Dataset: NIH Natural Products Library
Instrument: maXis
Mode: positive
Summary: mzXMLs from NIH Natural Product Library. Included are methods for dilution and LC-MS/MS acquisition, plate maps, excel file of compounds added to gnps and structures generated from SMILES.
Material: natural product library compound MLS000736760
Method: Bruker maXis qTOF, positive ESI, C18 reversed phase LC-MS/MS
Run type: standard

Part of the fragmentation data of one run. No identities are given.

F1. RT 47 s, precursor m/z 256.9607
{"peaks": [[101.946,0.26],[106.077,0.27],[132.902,0.24],[132.966,0.26],[133.964,0.29],[134.956,1.00],[135.892,0.18],[159.958,0.37],[178.947,0.38],[186.083,0.22],[193.974,0.35],[234.952,0.30],[244.066,0.20],[244.209,0.22]]}

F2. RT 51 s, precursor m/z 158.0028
{"peaks": [[107.002,0.93],[108.987,0.81],[116.912,0.65],[117.006,1.00]]}

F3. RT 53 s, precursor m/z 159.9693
{"peaks": [[108.496,1.00],[116.507,0.39]]}

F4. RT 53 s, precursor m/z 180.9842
{"peaks": [[97.965,0.44],[101.007,1.00],[149.940,0.48]]}

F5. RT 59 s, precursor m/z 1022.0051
{"peaks": [[103.111,0.38],[528.208,0.35],[623.884,0.44],[683.764,0.47],[694.663,0.26],[729.792,0.25],[747.306,0.24],[764.642,0.30],[782.021,0.33],[878.535,0.27],[910.547,0.33],[943.986,1.00],[944.968,0.30],[945.053,0.21]]}

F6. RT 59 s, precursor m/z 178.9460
{"peaks": [[100.070,0.29],[101.004,1.00],[126.011,0.42],[134.938,0.39],[158.951,0.22]]}

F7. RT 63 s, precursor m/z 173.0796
{"peaks": [[138.958,1.00],[158.612,0.11]]}

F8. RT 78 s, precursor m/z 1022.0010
{"peaks": [[132.993,0.31],[577.812,0.35],[580.135,0.14],[636.891,0.26],[733.684,0.09],[749.417,0.18],[766.646,0.35],[769.779,0.16],[771.044,0.14],[831.606,0.27],[905.682,0.28],[943.962,0.57],[943.999,1.00],[944.984,0.16]]}

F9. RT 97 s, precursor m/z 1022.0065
{"peaks": [[579.282,0.05],[593.791,0.29],[706.610,0.29],[898.807,0.34],[930.594,0.35],[943.991,1.00],[944.991,0.32],[945.964,0.21],[948.990,0.36],[1000.732,0.05]]}

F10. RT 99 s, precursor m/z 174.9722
{"peaks": [[123.150,0.77],[133.985,0.83],[138.965,0.87],[156.972,1.00],[174.971,0.51]]}

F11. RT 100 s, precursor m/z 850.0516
{"peaks": [[111.976,0.26],[329.255,0.17],[380.828,0.19],[444.837,0.27],[505.749,0.28],[544.720,0.05],[691.697,0.40],[807.999,1.00]]}

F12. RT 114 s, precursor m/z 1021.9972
{"peaks": [[107.961,0.27],[575.728,0.25],[658.973,0.20],[738.759,0.25],[762.814,0.15],[822.464,0.14],[857.931,0.18],[924.550,0.20],[942.227,0.14],[943.988,1.00],[944.965,0.20]]}
